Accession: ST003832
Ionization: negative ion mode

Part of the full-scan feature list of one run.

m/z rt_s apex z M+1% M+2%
152.996 438 9.0e5 - - -
409.044 438 8.1e5 1 15 4
174.041 440 1.0e6 - - -
391.033 442 1.7e6 1 13 3
191.020 443 1.7e7 1 7 1
383.048 443 1.7e6 1 13 4
422.063 443 8.5e5 - - -
112.988 443 7.1e5 - - -
423.059 444 3.5e6 1 14 3
190.094 444 2.1e6 - - -
180.067 444 1.6e6 1 10 -
461.075 444 1.1e6 1 17 4
99.009 446 1.8e6 - - -
88.004 447 6.3e5 - - -
171.030 450 1.4e6 1 8 -
261.062 452 8.4e6 1 11 2
135.030 452 2.7e6 - - -
88.004 452 1.2e6 - - -
217.036 452 9.9e5 - - -
305.033 456 7.9e5 1 11 -
105.019 456 9.0e6 - - -
219.032 456 2.2e6 1 8 -
320.044 456 1.8e6 1 14 7
476.086 456 1.5e6 1 18 -
375.075 456 6.7e5 1 16 -
218.036 456 5.8e5 - - -
206.031 458 1.1e7 - - -
406.044 460 1.5e6 1 14 -
421.055 460 1.1e6 - - -
163.025 462 3.1e6 - - -
88.004 464 1.6e6 - - -
350.054 464 8.1e5 - - -
405.049 464 7.3e5 - - -
424.053 464 7.0e5 1 39 -
207.034 464 6.7e5 - - -
99.009 465 1.6e6 - - -
111.009 465 1.4e6 - - -
87.009 465 1.3e6 - - -
117.019 465 7.2e5 - - -
323.063 468 8.6e5 - - -
440.086 468 6.7e5 - - -
88.004 470 1.2e6 - - -
135.030 471 6.5e6 - - -
94.981 473 2.0e6 - - -
130.015 473 1.6e6 - - -
469.101 476 1.4e6 1 19 -
103.004 476 1.3e6 - - -
337.042 476 9.9e5 - - -
145.014 477 1.3e7 - - -
209.031 477 3.2e6 1 7 -
87.009 477 1.5e6 - - -
88.004 477 1.1e6 - - -
401.058 477 8.8e5 1 12 8
373.023 480 7.0e5 1 15 -
369.008 482 6.3e5 1 21 -
94.981 483 2.1e6 - - -
363.038 483 1.9e6 1 11 -
381.049 483 1.7e6 1 11 -
87.009 483 1.7e6 - - -
344.032 483 1.0e6 - - -
378.049 483 8.2e5 1 15 -
351.038 483 6.4e5 1 9 40
362.042 483 5.6e5 - - -
345.028 484 3.6e6 1 13 -
173.009 485 1.5e8 1 7 1
142.999 485 1.1e7 1 4 1
355.053 485 2.9e6 1 13 3
99.009 485 2.5e6 - - -
124.988 485 1.9e6 1 7 -
128.983 485 9.9e5 - - -
71.014 485 9.3e5 - - -
116.983 485 8.8e5 - - -
166.055 485 8.3e5 - - -
343.053 485 8.1e5 1 13 5
189.004 485 6.3e5 - - -
335.043 486 9.5e6 1 10 -
317.033 486 4.7e6 1 13 2
334.047 486 2.2e6 - - -
154.999 486 2.0e6 - - -
353.054 486 1.6e6 1 11 -
136.033 486 1.3e6 - - -
316.037 486 1.2e6 - - -
307.048 488 1.8e7 1 10 -
306.052 488 4.7e6 - - -
195.051 488 1.1e6 - - -
173.002 488 8.5e5 - - -
249.043 488 6.5e5 - - -
201.052 488 5.9e5 - - -
173.003 489 7.1e5 - - -
163.025 491 5.7e7 - - -
103.004 492 1.3e7 - - -
135.024 492 3.6e6 - - -
327.058 493 3.1e6 1 12 -
164.028 494 3.9e6 - - -
117.019 494 3.8e6 - - -
134.986 494 1.2e6 - - -
165.029 494 9.9e5 - - -
391.001 494 7.1e5 - - -
211.001 494 6.7e5 - - -
299.062 495 1.7e6 1 14 -
135.030 497 1.4e9 1 5 1
75.009 497 8.7e6 - - -
165.041 497 7.9e6 1 5 -
309.064 497 1.4e6 - - -
71.014 497 1.4e6 - - -
341.019 497 1.1e6 1 13 -
279.053 498 2.2e8 1 9 2
278.057 498 5.5e7 - - -
313.024 498 1.2e7 1 11 3
295.013 498 4.9e6 1 8 2
459.045 498 7.4e5 1 23 -
271.067 498 1.1e7 1 11 3
245.043 498 6.2e6 1 6 3
431.051 498 5.6e6 1 14 4
117.019 498 5.0e6 - - -
89.025 498 4.4e6 - - -
293.049 498 1.9e6 - - -
87.009 498 1.7e6 - - -
101.005 498 8.6e5 - - -
136.034 500 5.6e7 - - -
279.041 500 2.4e6 - - -
279.037 500 1.5e6 - - -
135.013 500 1.0e6 - - -
279.033 500 6.0e5 - - -
279.174 500 5.8e5 - - -
278.929 500 5.6e5 - - -
279.065 501 3.4e6 - - -
279.069 501 2.3e6 - - -
71.014 501 1.3e6 - - -
278.069 501 9.8e5 - - -
96.970 502 4.1e6 - - -
145.014 504 2.3e8 1 2 -
115.004 504 5.2e6 - - -
309.047 504 3.9e6 - - -
315.057 504 1.0e6 1 4 -
281.052 507 2.2e7 1 10 2
96.970 507 6.2e6 - - -
99.009 507 2.2e6 - - -
145.006 507 1.4e6 - - -
158.994 507 6.6e5 - - -
305.016 507 5.7e5 1 8 -
87.009 508 4.9e6 - - -
145.020 508 3.9e6 - - -
335.043 509 2.8e6 - - -
146.018 510 4.5e7 1 2 1
115.004 510 1.6e7 1 4 1
129.019 510 6.1e6 1 7 -
145.009 510 5.1e6 - - -
145.062 510 3.6e6 - - -
161.009 510 2.8e6 - - -
210.983 510 6.1e5 - - -
288.041 511 1.4e6 - - -
291.036 511 2.4e7 1 11 2
180.991 511 9.2e6 1 6 42
147.019 511 7.8e6 1 7 -
289.038 511 5.3e6 1 10 -
337.042 511 4.4e6 1 15 -
144.968 511 4.1e6 - - -
98.967 511 2.9e6 - - -
99.009 511 2.7e6 - - -
208.986 511 2.5e6 - - -
214.997 511 1.9e6 - - -
144.007 511 1.7e6 - - -
323.043 511 1.4e6 1 16 22
318.064 511 7.7e5 - - -
216.994 511 6.9e5 - - -
145.021 513 4.4e6 - - -
145.059 513 2.3e6 - - -
226.013 513 1.0e6 1 2 -
334.047 515 6.8e5 - - -
174.041 516 6.5e6 - - -
197.808 516 1.5e6 - - -
195.811 516 1.2e6 - - -
199.805 516 7.1e5 - - -
246.026 517 1.2e6 - - -
136.033 520 8.4e6 - - -
313.024 520 1.6e6 - - -
135.035 520 1.2e6 - - -
135.025 520 1.1e6 - - -
281.058 520 9.7e5 - - -
145.063 520 7.2e5 - - -
135.074 520 6.5e5 - - -
75.009 522 1.7e6 - - -
117.019 522 1.5e6 - - -
130.051 522 1.3e6 - - -
163.074 522 6.0e5 - - -
201.052 523 5.0e6 1 8 -
135.071 523 8.2e5 - - -
141.031 523 7.6e5 - - -
308.099 523 6.7e5 1 17 -
345.076 524 1.3e6 1 12 4
171.007 526 8.9e5 - - -
145.020 526 7.6e5 - - -
327.058 527 1.6e6 1 11 5
145.021 527 7.2e5 - - -
318.097 527 6.8e5 1 11 -
439.149 529 6.7e5 - - -
309.064 530 8.0e6 1 10 9
195.051 530 3.7e6 - - -
115.004 530 2.4e6 - - -
308.068 530 2.1e6 - - -
339.075 532 2.3e6 1 12 -
165.041 532 1.7e7 1 5 1
99.009 532 1.9e6 - - -
161.009 532 1.6e6 - - -
111.009 532 1.4e6 - - -
338.078 532 6.0e5 - - -
664.121 533 1.2e6 1 30 8
145.009 533 6.3e5 - - -
94.981 535 2.4e6 - - -
115.004 535 2.2e6 - - -
383.065 535 5.6e5 1 11 -
365.054 538 9.8e5 1 12 -
353.054 539 1.5e6 1 13 -
265.057 539 6.7e5 - - -
130.015 539 6.1e5 - - -
99.009 541 2.0e6 - - -
226.997 542 6.5e6 1 7 37
129.020 544 6.9e6 - - -
319.049 544 4.5e6 1 11 6
346.057 544 1.2e6 - - -
318.052 544 1.1e6 - - -
146.059 545 1.6e7 1 5 -
375.038 545 3.2e6 1 12 2
349.059 545 2.0e6 - - -
192.023 545 9.5e5 1 22 -
393.049 547 1.8e6 1 13 2
128.049 547 1.1e6 - - -
189.004 547 9.6e5 - - -
662.105 547 7.2e5 1 24 -
201.021 547 6.0e5 - - -
391.033 548 1.1e6 - - -
175.025 550 2.2e9 - - -
71.014 550 1.8e6 - - -
838.142 550 1.7e6 1 37 -
365.037 550 9.2e5 1 19 -
124.008 550 7.2e5 - - -
522.088 551 9.8e5 - - -
174.017 553 6.3e6 - - -
112.988 553 9.6e5 - - -
354.065 553 7.6e5 - - -
211.002 553 7.4e5 - - -
175.025 554 2.9e9 - - -
86.001 555 2.2e6 - - -
87.009 557 1.5e7 - - -
71.014 557 3.2e6 - - -
99.009 557 2.4e6 - - -
175.005 557 1.9e6 - - -
175.315 557 7.1e5 - - -
175.012 560 4.8e6 - - -
389.014 560 8.4e5 1 7 4
352.061 561 1.8e7 - - -
375.003 561 2.2e6 - - -
373.040 561 6.6e6 - - -
253.003 561 1.6e6 - - -
393.014 561 1.2e6 - - -
175.025 563 3.4e9 1 7 1
351.058 563 1.4e8 - - -
115.004 563 6.3e7 - - -
186.005 563 2.1e7 1 7 -
127.004 563 9.9e6 - - -
362.037 563 9.3e6 1 12 -
114.020 563 4.0e6 - - -
85.030 563 1.9e6 - - -
101.025 563 1.8e6 - - -
421.097 563 8.1e5 1 9 -
154.999 563 7.7e5 - - -
535.075 563 6.6e5 - - -
136.033 563 6.1e5 - - -
113.024 564 4.5e6 - - -
71.014 564 3.1e6 - - -
86.001 564 2.3e6 - - -
131.035 564 1.4e6 - - -
359.059 564 9.3e5 - - -
359.027 564 7.1e5 - - -
157.015 564 6.2e5 - - -
549.059 564 5.7e5 1 19 -
73.029 566 6.8e5 - - -
117.008 566 5.9e5 - - -
353.062 567 4.2e6 - - -
116.007 567 3.3e6 - - -
175.038 567 3.1e6 - - -
374.043 567 1.3e6 - - -
348.063 567 8.7e5 - - -
351.232 567 6.4e5 - - -
175.086 569 1.5e7 - - -
71.014 569 2.8e6 - - -
111.009 569 2.1e6 - - -
142.999 569 6.9e5 - - -
83.014 570 8.3e5 - - -
504.092 570 7.6e5 - - -
358.047 571 7.4e6 - - -
360.047 571 3.8e6 - - -
349.060 571 2.6e6 1 12 -
175.033 571 1.5e7 - - -
613.164 574 5.7e5 1 14 -
306.077 576 2.4e7 - - -
175.019 576 4.1e7 - - -
359.044 576 3.1e7 - - -
174.964 576 6.7e6 - - -
395.065 576 2.2e6 1 24 -
351.042 576 1.5e6 - - -
351.073 576 1.3e6 - - -
394.068 576 5.7e5 - - -
307.081 577 3.0e6 - - -
111.009 577 1.9e6 - - -
361.048 577 1.1e6 - - -
308.073 577 9.8e5 - - -
214.049 577 6.0e5 - - -
175.089 579 3.1e6 - - -
534.123 582 3.2e6 1 19 6
117.019 582 1.4e6 - - -
175.041 582 5.8e5 - - -
146.046 583 7.2e7 1 6 1
128.035 583 8.1e6 1 6 -
152.060 583 1.1e6 - - -
102.056 583 1.0e6 - - -
161.009 583 9.8e5 - - -
305.052 583 6.0e5 - - -
244.059 585 1.9e6 - - -
893.228 585 6.1e5 - - -
96.970 586 2.6e6 - - -
182.059 586 2.3e6 - - -
367.053 588 1.4e7 1 13 -
319.048 588 1.2e6 - - -
94.981 589 2.4e6 - - -
174.041 592 5.2e6 1 7 -
128.036 592 3.8e6 - - -
175.018 592 2.0e6 - - -
132.030 593 1.6e6 - - -
99.009 593 1.5e6 - - -
137.041 595 9.4e5 - - -
375.038 599 3.9e6 - - -
393.049 599 3.0e6 1 14 -
392.053 599 7.0e5 - - -
347.039 599 1.2e7 1 10 3
75.009 599 2.1e6 - - -
277.057 599 1.5e6 - - -
111.009 599 1.4e6 - - -
361.023 599 1.1e6 - - -
174.965 599 6.1e5 - - -
171.007 601 2.5e7 1 3 -
381.045 601 8.8e5 1 9 -
78.959 601 6.0e5 - - -
343.021 602 5.7e6 1 6 4
363.034 602 1.7e6 1 10 -
391.033 602 2.7e6 - - -
407.028 602 7.6e5 1 19 -
425.039 602 7.2e5 - - -
390.037 602 6.5e5 - - -
75.009 604 1.9e6 1 2 -
99.009 604 1.2e6 - - -
164.057 604 1.0e6 - - -
147.030 607 8.5e6 - - -
426.023 607 4.0e6 1 13 28
117.019 608 1.9e6 - - -
377.054 608 6.8e5 1 14 3
175.019 608 5.5e5 - - -
145.015 610 1.6e6 - - -
111.009 613 1.9e6 - - -
385.063 614 7.0e6 - - -
331.048 614 7.0e5 - - -
608.072 614 6.2e5 - - -
339.058 614 5.8e5 1 13 4
101.025 616 1.3e6 - - -
147.030 617 2.5e7 1 5 1
117.019 617 6.1e6 1 4 1
606.076 617 1.5e6 - - -
89.025 617 1.5e6 - - -
365.054 617 8.7e5 1 11 -
607.073 618 1.7e6 - - -
191.020 619 2.1e7 1 7 1
129.020 619 1.2e7 1 5 1
209.031 619 7.7e6 1 7 2
99.009 619 1.8e6 - - -
409.044 620 2.8e6 1 14 4
427.055 620 2.2e6 1 13 4
386.067 620 9.5e5 1 27 4
408.048 620 7.0e5 - - -
426.058 620 6.3e5 - - -
401.058 621 1.5e6 - - -
419.069 621 1.0e6 - - -
291.084 621 6.5e5 1 11 3
87.009 623 3.4e6 - - -
111.009 623 2.0e6 - - -
99.009 623 1.7e6 - - -
383.048 623 9.8e5 - - -
111.009 632 1.5e6 - - -
99.009 632 1.2e6 - - -
105.019 632 8.7e5 - - -
145.015 634 1.5e6 - - -
75.009 634 1.5e6 1 3 -
101.025 634 1.4e6 - - -
163.025 635 2.1e6 1 5 -
351.058 640 1.1e6 - - -
175.025 641 4.7e7 - - -
359.044 643 6.9e5 1 17 -
380.065 643 7.8e5 - - -
333.060 644 1.1e6 - - -
128.036 644 7.8e5 - - -
